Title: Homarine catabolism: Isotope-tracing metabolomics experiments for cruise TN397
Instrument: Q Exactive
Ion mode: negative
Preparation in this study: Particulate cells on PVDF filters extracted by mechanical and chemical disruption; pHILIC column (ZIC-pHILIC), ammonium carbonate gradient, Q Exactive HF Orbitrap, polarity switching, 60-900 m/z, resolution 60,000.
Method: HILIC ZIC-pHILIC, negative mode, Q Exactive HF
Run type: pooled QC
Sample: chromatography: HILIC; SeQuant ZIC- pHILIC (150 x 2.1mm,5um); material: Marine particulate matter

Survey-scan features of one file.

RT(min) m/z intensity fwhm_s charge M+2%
7.79 100.003 4.8e4 5 - -
7.80 159.067 5.2e5 5 - -
7.80 90.009 4.9e5 7 - -
7.80 108.056 4.5e5 8 - -
7.80 134.071 3.7e5 7 - -
7.80 149.046 3.6e5 10 - -
7.80 177.078 3.4e5 8 - -
7.80 172.062 3.4e5 6 - -
7.80 189.078 3.1e5 6 - -
7.80 99.019 2.5e5 19 - -
7.80 162.078 2.4e5 7 - -
7.80 187.062 2.0e5 10 - -
7.80 190.073 1.9e5 12 - -
7.80 152.046 1.3e5 13 - -
7.80 61.004 1.2e5 14 - -
7.80 188.093 1.0e5 19 - -
7.80 226.936 7.8e4 15 - -
7.80 112.014 7.7e4 17 - -
7.82 108.019 4.3e5 9 - -
7.82 146.072 3.4e5 9 - -
7.82 202.073 3.1e5 9 - -
7.82 96.959 2.9e5 116 - -
7.82 200.094 2.8e5 8 - -
7.82 178.062 2.5e5 5 - -
7.82 161.083 2.3e5 8 - -
7.82 184.062 2.3e5 7 - -
7.82 174.078 2.3e5 8 - -
7.82 160.051 2.2e5 8 - -
7.82 135.055 2.1e5 24 - -
7.82 151.062 2.1e5 8 - -
7.82 140.046 2.0e5 5 - -
7.82 112.040 2.0e5 10 - -
7.82 158.046 1.9e5 9 - -
7.82 110.043 1.9e5 13 - -
7.82 225.089 1.9e5 7 - -
7.82 191.093 1.8e5 9 - -
7.82 198.078 1.8e5 40 - -
7.82 216.089 1.8e5 7 - -
7.82 139.051 1.7e5 8 - -
7.82 164.082 1.6e5 8 - -
7.82 173.046 1.5e5 12 - -
7.82 193.073 1.5e5 5 - -
7.82 201.089 1.5e5 9 - -
7.82 185.083 1.5e5 8 - -
7.82 149.083 1.4e5 6 - -
7.82 127.050 1.4e5 25 - -
7.82 201.078 1.4e5 14 - -
7.82 191.057 1.4e5 9 - -
7.82 174.067 1.3e5 22 - -
7.82 213.089 1.3e5 10 - -
7.82 122.071 1.3e5 18 - -
7.82 126.030 1.3e5 6 - -
7.82 117.019 1.3e5 14 - -
7.82 176.082 1.2e5 8 - -
7.82 188.058 1.2e5 12 - -
7.82 239.105 1.2e5 5 - -
7.82 99.055 1.1e5 6 - -
7.82 123.067 1.1e5 23 - -
7.82 110.071 1.1e5 10 - -
7.82 158.072 9.5e4 11 - -
7.82 151.051 8.6e4 17 - -
7.82 139.062 8.1e4 5 - -
7.83 65.997 3.0e5 12 - -
7.83 61.027 1.2e5 25 - -
7.85 208.110 1.8e5 9 - -
7.85 94.004 1.4e5 8 - -
7.85 184.822 1.3e5 32 - -
7.85 180.826 1.3e5 36 - -
7.85 101.023 8.7e4 47 - -
7.86 115.075 3.4e5 23 - -
7.86 180.842 2.9e5 42 - -
7.86 160.842 1.1e5 15 - -
7.86 301.684 1.1e5 35 - -
7.86 80.902 8.5e4 13 - -
7.88 96.976 4.4e5 47 - -
7.88 80.929 1.1e5 18 - -
7.88 174.906 6.9e4 8 - -
7.91 87.019 1.1e5 46 - -
7.94 61.115 3.6e5 32 - -
7.94 168.049 1.6e5 57 - -
7.94 61.004 1.2e5 5 - -
7.94 115.039 9.8e4 50 - -
7.95 256.236 8.2e4 20 - -
7.97 102.055 2.4e5 126 - -
7.97 119.024 2.1e5 7 - -
7.97 301.889 1.4e5 11 - -
7.97 107.037 1.3e5 12 - -
7.97 88.003 1.1e5 33 - -
7.97 78.931 9.3e4 30 - -
7.97 146.055 7.8e4 9 - -
7.97 148.062 7.6e4 12 - -
7.97 239.106 7.2e4 6 - -
7.98 303.887 1.4e5 21 - -
8.00 78.881 2.0e5 8 - -
8.00 156.056 8.1e4 34 - -
8.01 165.019 8.8e4 7 - -
8.01 222.765 7.8e4 32 - -
8.03 116.024 1.9e5 11 - -
8.03 277.922 1.9e5 17 - -
8.03 144.056 1.8e5 16 - -
8.03 80.955 1.3e5 24 - -
8.03 78.905 8.8e4 34 - -
8.03 94.913 7.6e4 7 - -
8.03 142.040 6.8e4 8 - -
8.03 155.035 5.9e4 6 - -
8.05 111.055 4.3e5 15 - -
8.05 174.078 1.8e5 9 - -
8.05 179.057 1.3e5 28 - -
8.05 275.924 1.2e5 15 - -
8.05 204.089 1.1e5 4 - -
8.05 73.016 9.9e4 20 - -
8.05 100.003 7.1e4 23 - -
8.05 112.014 5.7e4 9 - -
8.06 197.995 3.1e5 15 - -
8.06 96.984 1.3e5 54 - -
8.07 72.992 1.3e5 23 - -
8.07 279.920 1.2e5 16 - -
8.07 80.929 1.1e5 31 - -
8.07 138.022 7.3e4 6 - -
8.07 96.911 7.0e4 12 - -
8.09 195.998 2.2e5 16 - -
8.09 290.007 9.4e4 34 - -
8.09 80.728 7.7e4 7 - -
8.10 267.074 3.3e5 20 - -
8.10 101.060 2.1e5 119 - -
8.10 100.985 1.2e5 51 - -
8.10 214.081 1.1e5 17 - -
8.10 174.906 9.8e4 10 - -
8.12 61.001 5.6e5 5 - -
8.12 78.881 1.5e5 11 - -
8.12 80.902 1.1e5 25 - -
8.12 71.013 9.6e4 18 - -
8.14 255.882 6.8e4 31 - -
8.15 266.090 1.4e5 15 - -
8.15 78.905 7.9e4 5 - -
8.17 156.997 1.6e5 7 - -
8.17 61.036 1.4e5 25 - -
8.17 303.681 1.2e5 51 - -
8.17 173.092 7.7e4 14 - -
8.17 124.013 5.7e4 8 - -
8.17 143.920 5.5e4 9 - -
8.18 178.844 2.3e5 40 - -
8.18 98.035 1.0e5 29 - -
8.18 126.030 6.4e4 7 - -
8.20 122.035 5.0e5 6 - -
8.20 111.055 4.1e5 6 - -
8.20 160.062 2.2e5 6 - -
8.20 111.019 1.8e5 7 - -
8.20 174.078 1.1e5 12 - -
8.20 146.035 1.0e5 25 - -
8.20 140.046 8.2e4 7 - -
8.20 151.062 7.7e4 7 - -
8.20 79.956 6.6e4 15 - -
8.20 199.170 6.3e4 12 - -
8.21 152.995 2.0e5 11 - -
8.21 205.160 9.2e4 33 - -
8.23 292.005 9.4e4 28 - -
8.23 95.975 6.1e4 10 - -
8.24 182.824 2.9e5 22 - -
8.27 61.005 8.8e4 12 - -
8.29 89.013 2.3e5 13 - -
8.29 178.062 1.3e5 12 - -
8.29 201.078 1.1e5 10 - -
8.29 183.067 1.1e5 25 - -
8.29 110.024 9.5e4 18 - -
8.29 148.062 9.1e4 13 - -
8.29 213.088 7.8e4 10 - -
8.29 162.840 7.6e4 14 - -
8.29 165.019 6.1e4 27 - -
8.29 154.087 5.9e4 26 - -
8.29 188.093 5.8e4 22 - -
8.30 128.034 2.8e5 27 - -
8.30 61.004 1.5e5 16 - -
8.30 115.029 5.1e4 38 - -
8.32 61.027 1.2e5 25 - -
8.32 185.083 1.1e5 23 - -
8.32 72.008 7.4e4 51 - -
8.33 176.904 1.0e5 62 - -
8.33 218.896 9.4e4 15 - -
8.33 256.236 6.7e4 23 - -
8.35 115.050 5.7e4 24 - -
8.37 138.030 7.7e4 19 - -
8.38 76.987 5.0e5 5 - -
8.38 76.003 9.8e4 55 - -
8.38 73.016 8.1e4 43 - -
8.38 96.911 7.1e4 26 - -
8.38 183.951 6.5e4 22 - -
8.38 158.071 6.4e4 6 - -
8.40 162.078 1.1e5 12 - -
8.40 94.040 8.4e4 16 - -
8.40 99.055 7.8e4 16 - -
8.40 138.019 7.2e4 23 - -
8.40 122.071 6.6e4 13 - -
8.40 213.089 6.4e4 11 - -
8.40 188.057 6.3e4 12 - -
8.40 196.063 5.5e4 6 - -
8.40 159.030 5.0e4 7 - -
8.41 131.035 5.0e5 23 - -
8.41 96.976 4.1e5 13 - -
8.41 157.051 3.9e5 13 - -
8.41 146.072 2.4e5 10 - -
8.41 149.046 1.8e5 13 - -
8.41 172.957 1.7e5 16 - -
8.41 117.019 8.6e4 17 - -
8.41 239.106 5.6e4 27 - -
8.43 82.960 5.7e4 9 - -
8.43 121.059 5.5e4 19 - -
8.43 305.679 5.3e4 9 - -
8.43 154.061 4.9e4 5 - -
8.43 114.935 4.6e4 13 - -
8.44 71.013 6.3e4 5 - -
8.44 78.966 5.4e4 31 - -
8.44 129.055 4.6e4 35 - -
8.46 66.009 4.0e5 10 - -
8.46 138.066 2.3e5 29 - -
8.46 84.027 9.6e4 29 - -
8.46 123.067 7.5e4 19 - -
8.46 126.030 6.2e4 12 - -
8.46 146.054 6.0e4 31 - -
8.47 187.062 1.0e5 29 - -
8.47 112.014 5.9e4 61 - -
8.47 228.070 4.9e4 8 - -
8.47 84.044 4.5e4 15 - -
8.49 74.993 1.5e5 63 - -
8.50 332.860 8.2e4 30 - -
8.50 101.035 6.6e4 7 - -
8.52 101.060 2.0e5 53 - -
8.52 157.011 5.5e4 17 - -
8.53 136.040 1.1e5 9 - -
8.53 117.019 5.6e4 12 - -
8.55 151.051 5.0e4 11 - -
8.57 100.003 5.6e4 31 - -
8.57 79.029 4.8e4 44 - -
8.58 61.004 7.6e4 20 - -
8.58 284.268 6.9e4 31 - -
8.58 77.968 6.7e4 57 - -
8.63 214.080 8.3e4 23 - -
8.63 61.005 5.6e4 8 - -
8.67 203.093 5.6e4 19 - -
8.69 119.035 4.5e4 19 - -
8.69 68.024 4.4e4 17 - -
8.72 213.089 6.7e4 10 - -
8.74 138.874 7.7e4 6 - -
8.74 71.013 6.0e4 26 - -
8.74 256.236 5.8e4 30 - -
8.77 61.998 9.6e4 46 - -
8.77 164.082 6.2e4 17 - -
8.77 135.970 5.9e4 34 - -
8.78 180.052 2.2e5 13 - -
8.78 123.067 6.6e4 25 - -
8.78 183.067 5.1e4 24 - -
8.78 142.040 5.1e4 45 - -
8.78 140.071 5.1e4 16 - -
8.80 185.949 4.9e4 54 - -
8.81 126.030 5.3e4 14 - -
8.83 163.062 4.4e5 11 - -
8.83 171.067 3.8e5 7 1 -
8.83 175.062 2.9e5 20 - -
8.83 97.040 2.1e5 13 - -
8.83 184.062 1.3e5 7 - -
8.83 200.094 1.2e5 4 - -
8.83 133.040 1.2e5 16 - -
8.83 216.089 1.1e5 9 - -
8.83 140.046 8.9e4 29 - -
8.83 161.083 8.3e4 12 - -
8.83 166.062 8.3e4 13 - -
8.83 95.975 7.8e4 46 - -
8.83 191.093 7.8e4 8 - -
8.83 201.078 7.8e4 11 - -
8.83 164.046 7.7e4 26 - -
8.83 178.062 7.5e4 9 - -
8.83 188.057 7.5e4 19 - -
8.83 158.072 7.1e4 11 - -
8.83 211.074 6.1e4 13 - -
8.83 242.104 6.0e4 22 - -
8.83 204.089 6.0e4 19 - -
8.83 151.051 5.8e4 14 - -
8.83 117.045 5.7e4 25 - -
8.83 193.073 5.2e4 13 - -
8.83 101.035 5.1e4 17 - -
8.83 158.035 4.7e4 24 - -
8.83 96.019 4.5e4 13 - -
8.83 243.100 4.4e4 8 - -
8.83 147.030 4.4e4 29 - -
8.83 176.057 4.3e4 7 - -
8.84 122.035 5.1e5 11 - -
8.84 66.009 4.4e5 9 - -
8.84 108.019 3.4e5 12 - -
8.84 84.019 2.7e5 7 - -
8.84 135.067 2.2e5 5 - -
8.84 177.078 2.2e5 7 - -
8.84 173.083 2.1e5 6 - -
8.84 99.019 1.8e5 27 - -
8.84 160.062 1.8e5 5 - -
8.84 225.089 1.3e5 6 - -
8.84 198.078 1.3e5 10 - -
8.84 179.057 1.2e5 5 - -
8.84 94.040 1.2e5 5 - -
8.84 104.024 9.7e4 16 - -
8.84 186.043 9.3e4 16 - -
8.84 199.074 9.2e4 5 - -
8.84 109.051 7.9e4 16 - -
8.84 137.046 7.9e4 14 - -
8.84 94.004 7.0e4 18 - -
8.84 61.036 6.9e4 46 - -
8.84 188.093 6.8e4 30 - -
8.84 148.062 6.6e4 16 - -
8.84 174.067 6.4e4 12 - -
8.84 167.836 6.3e4 30 - -
8.84 205.073 6.3e4 15 - -
8.84 191.057 6.0e4 7 - -
8.84 241.085 5.3e4 7 - -
8.84 174.025 5.0e4 4 - -
8.84 108.045 4.5e4 7 - -
8.84 154.061 4.3e4 20 - -
8.84 228.089 4.3e4 18 - -
8.84 149.083 4.3e4 5 - -
8.86 61.001 4.1e5 24 - -
8.88 150.030 4.7e4 32 - -
8.89 256.060 9.7e4 25 - -
8.89 178.037 8.3e4 16 - -
8.89 182.930 7.1e4 13 - -
8.91 211.912 4.8e4 9 - -
8.91 122.071 4.5e4 8 - -
8.91 248.766 4.5e4 8 - -
8.91 249.178 4.4e4 4 - -
8.92 136.877 6.7e4 45 - -
8.92 228.070 5.7e4 12 - -
8.92 160.097 5.0e4 9 - -
8.92 201.113 4.9e4 7 - -
8.92 154.087 4.8e4 6 - -
8.92 177.041 4.6e4 11 - -
8.94 61.017 3.6e5 13 - -
8.94 96.921 5.8e4 16 - -
8.94 94.931 4.9e4 8 - -
8.95 135.894 6.6e4 39 - -
8.97 157.907 1.3e5 24 - -
8.97 152.002 4.5e4 34 - -
8.98 244.083 5.1e5 21 - -
8.98 101.023 9.3e4 41 - -
8.98 61.027 7.4e4 29 - -
8.98 214.080 4.6e4 28 - -
9.00 130.956 3.7e5 28 - -
9.01 126.903 4.7e4 9 - -
9.03 133.015 7.9e4 11 - -
9.03 117.019 7.6e4 18 - -
9.03 245.086 5.5e4 20 - -
9.03 188.015 5.5e4 10 - -
9.03 97.003 4.4e4 5 - -
9.04 132.953 1.5e5 21 - -
9.04 170.996 9.7e4 17 - -
9.04 270.112 8.2e4 15 - -
9.04 169.833 6.3e4 29 - -
9.04 288.909 5.2e4 30 - -
9.06 210.931 4.1e5 29 - -
9.07 134.894 4.4e5 79 - -
9.07 188.057 5.6e4 7 - -
9.07 93.045 4.4e4 26 - -
9.09 154.017 2.2e5 18 - -
9.09 186.018 1.4e5 12 - -
9.09 286.912 1.2e5 26 - -
9.09 312.909 8.9e4 15 - -
9.10 94.924 3.5e5 27 - -
9.10 87.044 2.3e5 40 - -
9.10 155.910 1.7e5 33 1 -
9.10 136.891 1.6e5 54 - -
9.10 330.919 1.3e5 33 1 51
9.10 167.013 1.3e5 36 - -
9.10 209.934 1.1e5 21 - -
9.10 156.997 7.1e4 59 - -
9.10 211.931 4.5e4 16 - -
9.12 257.939 1.4e5 13 - -
9.14 107.043 3.9e5 28 - -
9.14 97.040 1.3e5 10 - -
9.14 146.054 4.9e4 29 - -
9.17 99.019 1.3e5 6 - -
9.17 101.060 1.3e5 34 - -
9.17 258.099 6.4e4 14 - -
9.17 157.011 5.2e4 8 - -
9.17 87.971 4.8e4 9 - -
9.20 155.011 4.6e4 9 - -
9.21 76.969 4.1e5 40 - -
9.21 289.070 1.7e5 13 - -
9.21 96.921 7.1e4 9 - -
9.23 132.867 7.6e4 62 - -
9.23 134.864 5.3e4 31 - -
9.23 214.081 4.6e4 22 - -
9.24 291.067 6.1e4 12 - -
9.26 157.907 1.0e5 15 - -
9.27 412.148 6.8e4 16 - -
9.27 258.921 5.8e4 24 - -
9.33 72.942 4.6e5 17 - -
9.33 284.268 4.4e4 9 - -
9.35 76.987 2.3e5 10 - -
9.35 99.019 1.3e5 19 - -
9.35 79.029 5.0e4 14 - -
9.37 61.001 2.5e5 26 - -
9.37 259.130 5.0e4 30 - -
9.40 128.891 4.2e5 29 - -
9.40 95.024 2.0e5 41 - -
